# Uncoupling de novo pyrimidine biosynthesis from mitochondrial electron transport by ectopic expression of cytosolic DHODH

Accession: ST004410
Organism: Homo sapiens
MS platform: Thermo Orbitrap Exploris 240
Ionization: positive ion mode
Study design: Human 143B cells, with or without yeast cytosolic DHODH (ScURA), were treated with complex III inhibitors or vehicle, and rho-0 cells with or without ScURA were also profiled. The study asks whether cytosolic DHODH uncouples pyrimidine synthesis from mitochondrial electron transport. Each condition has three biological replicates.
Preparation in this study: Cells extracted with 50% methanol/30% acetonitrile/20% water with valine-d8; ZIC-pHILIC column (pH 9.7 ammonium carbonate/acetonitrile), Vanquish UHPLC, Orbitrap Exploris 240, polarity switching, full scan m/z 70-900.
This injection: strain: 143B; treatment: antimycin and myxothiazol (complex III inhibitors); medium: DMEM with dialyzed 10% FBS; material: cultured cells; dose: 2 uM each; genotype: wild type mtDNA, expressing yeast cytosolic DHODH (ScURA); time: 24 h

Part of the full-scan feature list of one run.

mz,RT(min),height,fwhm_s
195.088,7.90,2.4e5,15
284.033,7.90,1.8e5,10
149.057,7.92,6.3e5,5
86.096,7.92,4.5e5,6
198.053,7.92,3.0e5,9
183.161,7.92,2.6e5,16
131.034,7.92,2.4e5,11
327.008,7.92,2.4e5,75
149.067,7.92,2.3e5,7
284.170,7.92,2.3e5,402
306.181,7.92,1.9e5,22
535.121,7.92,1.8e5,14
333.177,7.92,1.7e5,7
382.019,7.92,1.6e5,4
425.045,7.92,1.5e5,6
136.062,7.92,1.4e5,16
333.061,7.92,1.3e5,7
515.145,7.92,1.1e5,6
60.044,7.93,5.5e5,11
421.111,7.93,5.5e5,7
264.048,7.93,2.9e5,10
351.033,7.93,2.9e5,7
183.944,7.93,1.8e5,15
263.050,7.95,4.5e5,19
100.112,7.95,1.2e5,20
353.109,7.96,6.0e5,9
88.039,7.96,4.9e5,10
194.118,7.96,3.9e5,396
186.080,7.98,1.1e6,11
98.984,7.98,6.4e5,9
91.785,7.98,6.0e5,6
187.126,7.98,2.5e5,400
71.073,7.98,1.8e5,6
86.096,8.00,1.0e6,9
195.123,8.00,7.1e5,419
226.925,8.00,5.5e5,10
71.073,8.00,2.0e5,7
146.081,8.00,1.9e5,112
80.974,8.00,1.8e5,8
155.154,8.00,1.2e5,7
572.188,8.01,9.6e5,7
367.159,8.01,5.3e5,9
226.928,8.01,4.6e5,7
696.206,8.01,3.3e5,12
367.111,8.01,2.8e5,10
634.196,8.01,1.9e5,6
368.137,8.03,1.2e6,9
91.785,8.03,6.9e5,6
377.151,8.03,6.7e5,13
561.196,8.03,5.9e5,6
733.271,8.03,4.9e5,5
386.113,8.03,4.0e5,10
641.739,8.03,3.3e5,5
378.124,8.03,3.1e5,7
294.580,8.03,2.6e5,10
328.197,8.03,1.9e5,16
60.081,8.03,1.6e5,10
224.164,8.04,5.6e5,57
592.162,8.04,3.8e5,7
893.677,8.04,3.3e5,5
61.134,8.04,2.8e5,7
893.523,8.04,2.7e5,5
560.217,8.04,2.5e5,7
246.117,8.04,2.5e5,14
405.095,8.04,2.5e5,6
652.729,8.04,2.3e5,6
329.005,8.04,2.2e5,44
60.081,8.04,2.0e5,9
308.085,8.04,1.9e5,6
63.092,8.04,1.9e5,8
167.071,8.04,1.4e5,6
480.655,8.06,5.7e5,7
264.055,8.06,2.1e5,8
297.588,8.07,7.6e5,11
417.143,8.09,2.3e5,9
390.103,8.09,1.7e5,5
403.132,8.09,1.4e5,5
396.332,8.09,1.2e5,8
222.029,8.10,5.4e5,12
535.121,8.10,1.4e5,7
514.143,8.10,1.3e5,7
401.216,8.10,1.2e5,5
546.203,8.10,1.1e5,5
308.579,8.12,2.0e5,8
284.033,8.12,2.0e5,9
283.122,8.12,9.7e4,79
89.060,8.12,7.6e4,43
582.211,8.13,3.4e5,8
162.076,8.13,3.3e5,9
381.104,8.13,2.9e5,7
777.418,8.13,2.8e5,5
274.069,8.13,2.4e5,8
176.055,8.13,1.9e5,7
456.201,8.13,1.8e5,7
777.727,8.13,1.5e5,6
219.097,8.13,1.3e5,9
268.139,8.13,1.2e5,378
344.228,8.13,1.2e5,373
199.180,8.13,1.1e5,379
199.144,8.13,9.4e4,6
548.172,8.15,2.1e5,10
246.156,8.15,2.0e5,7
382.019,8.15,1.9e5,9
169.058,8.15,1.6e5,12
416.112,8.15,1.6e5,10
375.090,8.15,1.1e5,8
352.055,8.15,7.5e4,13
196.126,8.15,7.1e4,33
358.164,8.17,1.2e5,11
176.103,8.17,1.2e5,11
252.144,8.17,1.0e5,22
213.094,8.17,1.0e5,9
248.161,8.17,1.0e5,6
345.106,8.17,8.8e4,6
346.047,8.17,7.7e4,8
330.073,8.18,6.0e5,14
813.138,8.18,1.8e5,11
218.150,8.18,1.4e5,9
250.051,8.18,1.3e5,12
192.024,8.18,1.2e5,12
568.185,8.18,1.0e5,13
332.186,8.18,1.0e5,22
361.075,8.18,1.0e5,7
791.155,8.20,2.6e5,20
324.046,8.20,9.7e4,12
135.048,8.20,9.0e4,11
163.054,8.20,8.2e4,26
116.034,8.21,1.2e5,14
833.984,8.21,8.9e4,6
199.169,8.21,8.0e4,374
576.193,8.21,7.0e4,12
358.122,8.21,6.8e4,7
230.991,8.23,2.3e5,11
275.053,8.23,1.5e5,9
276.167,8.23,1.2e5,8
279.159,8.23,1.0e5,37
373.031,8.23,9.6e4,9
785.496,8.23,8.6e4,11
170.096,8.23,6.9e4,190
250.094,8.24,5.4e5,11
285.119,8.24,2.5e5,14
755.142,8.24,2.4e5,15
178.009,8.24,1.7e5,11
348.071,8.24,1.5e5,12
610.233,8.24,1.3e5,10
336.140,8.24,1.2e5,6
893.368,8.24,1.2e5,8
310.113,8.24,8.0e4,11
323.002,8.24,7.5e4,5
74.024,8.24,7.5e4,9
99.786,8.24,7.1e4,9
184.068,8.26,6.3e5,15
187.001,8.26,1.5e5,10
834.370,8.26,1.3e5,25
355.012,8.26,1.1e5,11
354.123,8.26,8.8e4,8
156.981,8.26,7.5e4,35
741.127,8.27,1.8e5,12
399.162,8.27,1.4e5,9
232.986,8.27,1.0e5,9
306.076,8.27,1.0e5,22
158.165,8.27,1.0e5,18
320.079,8.27,7.1e4,8
188.997,8.27,6.7e4,9
298.097,8.29,4.2e5,12
893.213,8.29,1.5e5,16
148.064,8.29,1.3e5,10
271.104,8.29,1.1e5,7
357.008,8.29,6.9e4,8
100.039,8.30,1.6e5,46
476.161,8.30,1.4e5,13
834.062,8.30,1.4e5,18
442.186,8.30,1.3e5,9
257.153,8.30,7.3e4,31
489.193,8.30,7.0e4,11
315.080,8.32,2.6e5,8
195.003,8.32,2.2e5,7
378.069,8.32,1.7e5,16
299.121,8.32,1.4e5,8
381.080,8.32,1.2e5,14
315.159,8.32,9.4e4,16
840.700,8.32,6.9e4,10
186.078,8.34,3.4e5,4
490.177,8.34,2.6e5,14
489.115,8.34,2.5e5,10
519.179,8.34,1.2e5,18
216.985,8.34,1.2e5,11
824.067,8.34,7.6e4,4
173.021,8.35,5.2e5,10
834.140,8.35,2.2e5,13
446.187,8.35,1.5e5,12
840.449,8.35,1.1e5,18
780.103,8.35,1.1e5,11
228.196,8.35,1.0e5,48
340.028,8.35,9.4e4,19
313.176,8.35,9.2e4,37
448.166,8.35,8.9e4,12
371.316,8.35,8.0e4,50
176.092,8.35,7.4e4,41
893.678,8.35,6.8e4,5
